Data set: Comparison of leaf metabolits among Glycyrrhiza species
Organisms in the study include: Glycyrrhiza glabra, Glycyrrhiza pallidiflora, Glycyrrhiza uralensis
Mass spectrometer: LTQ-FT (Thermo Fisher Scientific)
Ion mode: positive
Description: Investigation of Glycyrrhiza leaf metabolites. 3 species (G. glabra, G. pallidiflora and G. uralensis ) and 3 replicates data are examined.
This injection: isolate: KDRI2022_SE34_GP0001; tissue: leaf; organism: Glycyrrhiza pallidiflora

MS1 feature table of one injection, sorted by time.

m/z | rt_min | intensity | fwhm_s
455.102 | 6.08 | 3.0e4 | 9
814.284 | 6.08 | 2.3e4 | 9
439.130 | 6.08 | 2.3e4 | 11
379.120 | 6.08 | 2.2e4 | 6
504.175 | 6.12 | 6.8e4 | 11
504.186 | 6.12 | 6.1e4 | 11
492.192 | 6.12 | 2.2e4 | 11
252.096 | 6.12 | 2.1e4 | 13
439.138 | 6.12 | 2.0e4 | 13
437.188 | 6.12 | 1.9e4 | 9
417.160 | 6.15 | 3.4e4 | 13
374.166 | 6.20 | 5.4e4 | 13
408.139 | 6.20 | 4.3e4 | 9
810.918 | 6.20 | 3.6e4 | 27
1189.436 | 6.20 | 2.6e4 | 9
593.215 | 6.20 | 2.4e4 | 11
332.154 | 6.20 | 1.8e4 | 11
533.194 | 6.23 | 9.2e4 | 11
462.182 | 6.23 | 7.0e4 | 11
324.115 | 6.23 | 4.7e4 | 9
555.176 | 6.23 | 4.5e4 | 11
376.038 | 6.27 | 9.2e4 | 35
353.117 | 6.27 | 8.4e4 | 9
337.111 | 6.27 | 6.7e4 | 9
681.201 | 6.27 | 5.9e4 | 9
332.155 | 6.27 | 5.6e4 | 6
1031.330 | 6.27 | 3.2e4 | 6
365.104 | 6.27 | 2.8e4 | 36
315.129 | 6.27 | 2.5e4 | 11
527.140 | 6.27 | 2.5e4 | 9
522.186 | 6.27 | 2.2e4 | 17
491.169 | 6.27 | 2.1e4 | 11
1026.373 | 6.27 | 1.8e4 | 15
309.998 | 6.30 | 3.0e4 | 27
541.161 | 6.30 | 2.1e4 | 11
869.276 | 6.30 | 1.9e4 | 14
519.161 | 6.34 | 8.5e4 | 9
864.320 | 6.34 | 2.2e4 | 13
259.584 | 6.34 | 2.1e4 | 9
723.196 | 6.38 | 4.8e4 | 14
365.096 | 6.38 | 3.7e4 | 23
381.070 | 6.38 | 3.1e4 | 18
505.177 | 6.38 | 2.9e4 | 13
325.110 | 6.38 | 2.5e4 | 13
342.140 | 6.38 | 2.4e4 | 11
533.155 | 6.38 | 2.4e4 | 11
704.214 | 6.38 | 2.3e4 | 14
593.193 | 6.38 | 2.2e4 | 9
381.076 | 6.38 | 2.0e4 | 19
351.124 | 6.38 | 1.8e4 | 9
360.147 | 6.41 | 6.8e4 | 17
685.241 | 6.41 | 6.6e4 | 12
702.234 | 6.41 | 6.4e4 | 14
702.254 | 6.41 | 5.4e4 | 14
707.189 | 6.41 | 4.1e4 | 17
1386.498 | 6.41 | 3.9e4 | 10
1027.356 | 6.41 | 3.9e4 | 8
325.106 | 6.41 | 3.8e4 | 13
343.124 | 6.41 | 3.7e4 | 12
476.198 | 6.41 | 2.6e4 | 11
446.187 | 6.41 | 2.6e4 | 8
1044.355 | 6.41 | 2.5e4 | 10
487.166 | 6.41 | 2.4e4 | 13
1044.313 | 6.41 | 2.3e4 | 14
264.067 | 6.45 | 6.9e4 | 6
1049.338 | 6.45 | 6.2e4 | 12
235.181 | 6.45 | 4.4e4 | 12
707.210 | 6.45 | 2.9e4 | 17
308.001 | 6.45 | 2.8e4 | 36
606.188 | 6.48 | 7.7e4 | 13
264.069 | 6.48 | 5.7e4 | 16
246.061 | 6.48 | 4.9e4 | 8
644.261 | 6.48 | 4.7e4 | 7
627.234 | 6.48 | 3.7e4 | 9
458.173 | 6.48 | 2.8e4 | 5
948.305 | 6.48 | 2.7e4 | 9
548.182 | 6.48 | 2.6e4 | 7
458.183 | 6.48 | 2.1e4 | 7
384.150 | 6.48 | 1.8e4 | 12
302.145 | 6.50 | 6.3e4 | 12
649.217 | 6.50 | 3.8e4 | 14
965.332 | 6.50 | 3.7e4 | 12
337.109 | 6.50 | 3.4e4 | 7
380.032 | 6.50 | 3.0e4 | 36
657.245 | 6.50 | 2.9e4 | 17
264.074 | 6.50 | 2.6e4 | 16
246.057 | 6.50 | 1.8e4 | 14
264.067 | 6.53 | 7.7e4 | 10
332.155 | 6.53 | 6.7e4 | 8
578.193 | 6.53 | 3.8e4 | 8
679.227 | 6.53 | 3.7e4 | 8
547.235 | 6.53 | 3.6e4 | 7
353.085 | 6.53 | 3.2e4 | 7
599.239 | 6.53 | 3.0e4 | 7
307.100 | 6.53 | 2.1e4 | 12
337.111 | 6.56 | 7.2e4 | 10
315.129 | 6.56 | 7.2e4 | 12
527.136 | 6.56 | 4.2e4 | 10
600.175 | 6.56 | 4.1e4 | 8
205.118 | 6.56 | 3.9e4 | 7
644.144 | 6.56 | 3.4e4 | 13
674.272 | 6.56 | 2.7e4 | 8
970.287 | 6.56 | 2.6e4 | 12
623.188 | 6.56 | 2.5e4 | 10
377.042 | 6.56 | 2.0e4 | 12
332.148 | 6.56 | 1.9e4 | 8
549.118 | 6.59 | 5.9e4 | 10
286.053 | 6.59 | 5.1e4 | 14
302.027 | 6.59 | 3.4e4 | 7
222.097 | 6.59 | 3.2e4 | 7
628.144 | 6.59 | 2.6e4 | 13
891.235 | 6.59 | 2.1e4 | 10
587.229 | 6.59 | 2.0e4 | 9
565.092 | 6.59 | 1.9e4 | 9
445.193 | 6.61 | 6.3e4 | 7
677.211 | 6.61 | 3.8e4 | 9
598.159 | 6.61 | 3.1e4 | 9
672.256 | 6.61 | 2.9e4 | 16
471.093 | 6.61 | 2.6e4 | 18
263.016 | 6.61 | 2.4e4 | 5
330.140 | 6.64 | 5.9e4 | 12
275.103 | 6.64 | 3.3e4 | 7
510.106 | 6.64 | 2.0e4 | 13
571.235 | 6.67 | 5.7e4 | 9
593.217 | 6.67 | 3.4e4 | 7
335.095 | 6.67 | 2.6e4 | 11
588.261 | 6.67 | 1.9e4 | 6
247.042 | 6.71 | 8.8e4 | 25
351.126 | 6.71 | 4.1e4 | 7
247.038 | 6.71 | 3.5e4 | 25
746.330 | 6.71 | 1.8e4 | 15
263.016 | 6.77 | 5.6e4 | 15
288.069 | 6.77 | 4.6e4 | 13
580.154 | 6.77 | 4.0e4 | 9
468.087 | 6.77 | 3.8e4 | 9
471.081 | 6.77 | 3.4e4 | 11
247.040 | 6.77 | 3.3e4 | 11
487.070 | 6.77 | 2.4e4 | 9
473.125 | 6.77 | 1.9e4 | 11
638.214 | 6.77 | 1.8e4 | 11
238.038 | 6.80 | 4.3e4 | 7
337.161 | 6.80 | 3.4e4 | 7
242.083 | 6.80 | 3.3e4 | 16
242.085 | 6.80 | 2.8e4 | 15
238.034 | 6.80 | 2.1e4 | 7
263.012 | 6.80 | 1.8e4 | 18
622.221 | 6.83 | 2.9e4 | 18
740.247 | 6.83 | 2.8e4 | 9
233.063 | 6.86 | 9.6e4 | 9
459.102 | 6.86 | 5.6e4 | 7
233.059 | 6.86 | 4.5e4 | 9
380.032 | 6.86 | 3.8e4 | 28
233.062 | 6.86 | 3.5e4 | 10
536.165 | 6.86 | 3.4e4 | 9
457.103 | 6.86 | 3.1e4 | 9
443.124 | 6.86 | 3.0e4 | 7
228.108 | 6.86 | 2.8e4 | 7
361.116 | 6.86 | 2.0e4 | 7
597.260 | 6.89 | 1.0e5 | 7
531.190 | 6.89 | 6.1e4 | 7
337.090 | 6.89 | 5.8e4 | 9
299.134 | 6.89 | 5.6e4 | 16
316.153 | 6.89 | 4.6e4 | 9
627.271 | 6.89 | 4.2e4 | 7
614.287 | 6.89 | 4.0e4 | 9
321.109 | 6.89 | 3.7e4 | 11
649.253 | 6.89 | 3.2e4 | 7
663.232 | 6.89 | 2.5e4 | 12
545.169 | 6.89 | 2.3e4 | 9
658.276 | 6.89 | 2.0e4 | 7
404.140 | 6.89 | 2.0e4 | 20
346.171 | 6.92 | 4.4e4 | 7
351.126 | 6.92 | 3.5e4 | 7
633.222 | 6.92 | 2.0e4 | 7
314.145 | 6.92 | 1.9e4 | 17
662.184 | 6.97 | 5.3e4 | 10
662.204 | 6.97 | 4.4e4 | 9
683.144 | 6.97 | 2.9e4 | 10
432.198 | 7.01 | 5.0e4 | 7
368.155 | 7.01 | 3.3e4 | 18
645.187 | 7.01 | 2.6e4 | 9
344.155 | 7.05 | 7.8e4 | 6
308.091 | 7.05 | 6.9e4 | 5
627.176 | 7.05 | 6.2e4 | 8
537.239 | 7.05 | 6.1e4 | 5
286.150 | 7.05 | 5.5e4 | 6
340.121 | 7.05 | 4.4e4 | 10
559.221 | 7.05 | 2.0e4 | 8
647.237 | 7.05 | 1.9e4 | 10
256.139 | 7.07 | 9.1e4 | 8
782.257 | 7.07 | 4.0e4 | 8
349.111 | 7.07 | 3.2e4 | 8
361.074 | 7.07 | 2.8e4 | 5
256.135 | 7.07 | 2.7e4 | 9
499.200 | 7.07 | 2.0e4 | 5
583.185 | 7.09 | 8.8e4 | 8
261.095 | 7.09 | 7.5e4 | 8
578.230 | 7.09 | 2.3e4 | 5
261.090 | 7.09 | 2.1e4 | 8
361.053 | 7.09 | 2.0e4 | 10
316.161 | 7.11 | 6.5e4 | 8
256.140 | 7.14 | 4.5e4 | 7
377.042 | 7.14 | 2.8e4 | 29
249.206 | 7.18 | 1.9e4 | 16
380.032 | 7.21 | 4.5e4 | 9
235.180 | 7.23 | 6.6e4 | 15
222.061 | 7.23 | 4.0e4 | 11
465.121 | 7.23 | 2.3e4 | 11
377.042 | 7.26 | 3.3e4 | 11
379.038 | 7.26 | 2.5e4 | 11
664.230 | 7.28 | 3.6e4 | 17
669.185 | 7.28 | 2.7e4 | 17
380.032 | 7.30 | 5.0e4 | 13
235.177 | 7.33 | 3.7e4 | 21
286.139 | 7.33 | 2.4e4 | 9
286.140 | 7.40 | 3.2e4 | 31
704.225 | 7.40 | 3.0e4 | 59
709.180 | 7.40 | 2.7e4 | 30
308.001 | 7.42 | 4.5e4 | 7
666.245 | 7.42 | 2.8e4 | 31
235.181 | 7.47 | 7.6e4 | 34
235.177 | 7.47 | 3.8e4 | 37
376.029 | 7.47 | 3.7e4 | 188
380.032 | 7.52 | 4.5e4 | 6
671.201 | 7.56 | 3.2e4 | 30
235.181 | 7.61 | 6.1e4 | 6
423.008 | 7.66 | 2.1e4 | 7
377.042 | 7.68 | 3.5e4 | 19
378.026 | 7.68 | 3.1e4 | 158
308.001 | 7.71 | 5.0e4 | 43
429.025 | 7.71 | 3.9e4 | 42
215.016 | 7.73 | 3.5e4 | 32
807.064 | 7.76 | 4.2e4 | 31
621.052 | 7.78 | 2.1e4 | 48
210.061 | 7.78 | 2.0e4 | 49
256.043 | 7.80 | 2.2e4 | 39
829.045 | 7.80 | 2.2e4 | 38
308.021 | 7.83 | 3.1e4 | 10
404.035 | 7.83 | 2.0e4 | 10
615.011 | 7.85 | 1.9e4 | 48
407.043 | 7.88 | 8.0e4 | 19
423.008 | 7.88 | 2.0e4 | 18
407.043 | 7.98 | 5.5e4 | 10
380.032 | 8.00 | 4.7e4 | 20
557.030 | 8.00 | 3.2e4 | 41
345.079 | 8.00 | 2.1e4 | 32
309.998 | 8.02 | 4.7e4 | 12
340.124 | 8.05 | 2.4e4 | 31
407.043 | 8.19 | 4.9e4 | 26
308.001 | 8.24 | 4.0e4 | 7
256.043 | 8.24 | 1.9e4 | 28
423.008 | 8.24 | 1.9e4 | 38
379.039 | 8.27 | 2.0e4 | 29
380.032 | 8.36 | 4.3e4 | 22
429.025 | 8.36 | 2.3e4 | 25
235.181 | 8.38 | 6.8e4 | 6
379.039 | 8.38 | 2.2e4 | 20
309.998 | 8.41 | 4.0e4 | 23
235.181 | 8.48 | 5.7e4 | 6
309.998 | 8.58 | 3.9e4 | 21
235.181 | 8.61 | 7.1e4 | 87
235.181 | 8.65 | 6.2e4 | 6
407.043 | 8.65 | 2.0e4 | 7
235.181 | 8.82 | 5.6e4 | 6
377.042 | 8.88 | 2.4e4 | 7
380.032 | 8.95 | 3.6e4 | 24
309.998 | 8.95 | 3.3e4 | 6
379.039 | 8.95 | 1.8e4 | 15
625.276 | 9.12 | 2.0e4 | 155
379.038 | 9.12 | 2.0e4 | 9
1123.679 | 9.27 | 4.5e4 | 158
377.042 | 9.27 | 2.4e4 | 22
607.265 | 9.27 | 2.0e4 | 84
235.181 | 9.47 | 6.1e4 | 27
380.032 | 9.47 | 3.5e4 | 22
356.119 | 9.64 | 4.1e4 | 6
361.074 | 9.64 | 3.4e4 | 7
607.208 | 9.64 | 2.7e4 | 6
619.242 | 9.67 | 7.4e4 | 4
624.235 | 9.67 | 4.7e4 | 9
629.190 | 9.67 | 4.2e4 | 6
235.181 | 9.67 | 3.8e4 | 7
321.109 | 9.67 | 2.8e4 | 7
316.153 | 9.67 | 2.3e4 | 6
229.138 | 9.69 | 1.8e4 | 4
407.043 | 9.72 | 5.7e4 | 6
529.211 | 9.72 | 3.3e4 | 4
559.221 | 9.72 | 3.1e4 | 7
537.239 | 9.72 | 2.7e4 | 6
467.174 | 9.72 | 2.4e4 | 6
314.144 | 9.72 | 2.0e4 | 7
477.218 | 9.74 | 9.2e4 | 6
499.200 | 9.74 | 8.9e4 | 7
256.135 | 9.74 | 4.7e4 | 7
261.090 | 9.74 | 3.6e4 | 7
256.137 | 9.74 | 3.5e4 | 7
615.036 | 9.74 | 2.9e4 | 7
448.166 | 9.74 | 2.4e4 | 6
261.093 | 9.74 | 2.3e4 | 9
453.108 | 9.74 | 2.2e4 | 6
661.114 | 9.76 | 9.3e4 | 7
309.998 | 9.76 | 3.9e4 | 12
380.032 | 9.76 | 3.8e4 | 32
707.193 | 9.76 | 3.4e4 | 6
377.042 | 9.76 | 2.7e4 | 29
469.086 | 9.76 | 2.4e4 | 7
379.039 | 9.79 | 1.9e4 | 28
235.181 | 9.82 | 6.6e4 | 23
309.998 | 9.82 | 3.2e4 | 15
332.134 | 9.89 | 6.4e4 | 9
344.155 | 9.98 | 5.3e4 | 7
235.181 | 9.98 | 5.1e4 | 10
349.111 | 10.01 | 5.6e4 | 10
378.026 | 10.01 | 2.5e4 | 81
235.177 | 10.03 | 3.2e4 | 22
235.181 | 10.10 | 4.7e4 | 6
309.998 | 10.10 | 3.2e4 | 9
377.042 | 10.23 | 2.6e4 | 19
235.180 | 10.28 | 6.1e4 | 18
309.998 | 10.33 | 3.5e4 | 15
380.032 | 10.33 | 3.4e4 | 15
309.998 | 10.48 | 3.4e4 | 19
380.032 | 10.50 | 3.3e4 | 9
379.039 | 10.50 | 1.8e4 | 16
377.042 | 10.60 | 2.3e4 | 24
235.181 | 10.74 | 5.0e4 | 6
235.181 | 10.82 | 6.5e4 | 50
380.032 | 10.82 | 3.3e4 | 16
380.032 | 10.92 | 3.5e4 | 15
376.039 | 10.97 | 9.0e4 | 6
309.998 | 11.04 | 2.8e4 | 7
309.998 | 11.21 | 3.4e4 | 36
322.107 | 11.21 | 2.0e4 | 15
235.181 | 11.24 | 5.8e4 | 18
607.265 | 11.39 | 2.0e4 | 237
380.032 | 11.54 | 4.1e4 | 33
379.039 | 11.54 | 2.2e4 | 27
235.181 | 11.66 | 6.2e4 | 28
377.042 | 11.68 | 2.7e4 | 50
375.090 | 11.68 | 2.4e4 | 12
353.108 | 11.68 | 1.9e4 | 10
275.110 | 11.76 | 2.2e4 | 12
289.089 | 11.86 | 2.0e4 | 11
284.134 | 11.86 | 1.8e4 | 6
331.100 | 11.88 | 2.7e4 | 7
326.145 | 11.88 | 1.8e4 | 11
273.095 | 11.88 | 1.8e4 | 9
331.101 | 11.93 | 2.3e4 | 6
308.001 | 11.98 | 3.8e4 | 9
235.181 | 12.01 | 6.5e4 | 24
380.032 | 12.01 | 4.4e4 | 19
377.042 | 12.01 | 2.6e4 | 9
379.039 | 12.01 | 2.2e4 | 21
379.038 | 12.13 | 1.9e4 | 6
380.032 | 12.20 | 3.8e4 | 7
671.201 | 12.20 | 2.3e4 | 104
377.042 | 12.33 | 2.6e4 | 19
309.998 | 12.35 | 3.1e4 | 12
380.032 | 12.38 | 4.0e4 | 30
314.091 | 12.40 | 4.6e4 | 9
627.175 | 12.43 | 5.5e4 | 9
235.181 | 12.53 | 5.4e4 | 6
377.042 | 12.60 | 2.5e4 | 6
704.225 | 12.75 | 5.9e4 | 24
709.180 | 12.75 | 5.7e4 | 24
235.181 | 12.88 | 5.9e4 | 51
664.230 | 12.90 | 3.2e4 | 19
669.185 | 12.90 | 2.5e4 | 15
377.042 | 12.90 | 2.5e4 | 18
380.032 | 12.98 | 3.5e4 | 6
275.110 | 12.98 | 3.4e4 | 16
309.999 | 12.98 | 2.8e4 | 7
379.039 | 13.00 | 2.0e4 | 21
377.042 | 13.02 | 2.4e4 | 9
363.126 | 13.05 | 2.2e4 | 9
235.181 | 13.07 | 4.8e4 | 6
235.180 | 13.12 | 6.4e4 | 25
671.171 | 13.22 | 3.1e4 | 11
666.216 | 13.22 | 2.3e4 | 11
309.998 | 13.25 | 3.8e4 | 40
363.126 | 13.30 | 6.6e4 | 22
383.145 | 13.30 | 3.6e4 | 22
380.032 | 13.33 | 4.3e4 | 18
348.129 | 13.33 | 2.1e4 | 12
235.181 | 13.35 | 6.5e4 | 32
235.181 | 13.42 | 6.2e4 | 9
379.039 | 13.45 | 2.3e4 | 23
275.110 | 13.49 | 6.2e4 | 9
270.155 | 13.49 | 3.3e4 | 10
275.105 | 13.49 | 2.3e4 | 10
527.231 | 13.52 | 2.1e4 | 9
641.191 | 13.54 | 3.0e4 | 9
319.136 | 13.54 | 1.9e4 | 23
284.099 | 13.57 | 3.7e4 | 9
377.042 | 13.57 | 2.9e4 | 35
649.219 | 13.57 | 2.0e4 | 10
671.201 | 13.59 | 3.0e4 | 10
666.245 | 13.59 | 1.9e4 | 10
353.084 | 13.62 | 2.5e4 | 16
380.032 | 13.66 | 4.4e4 | 23
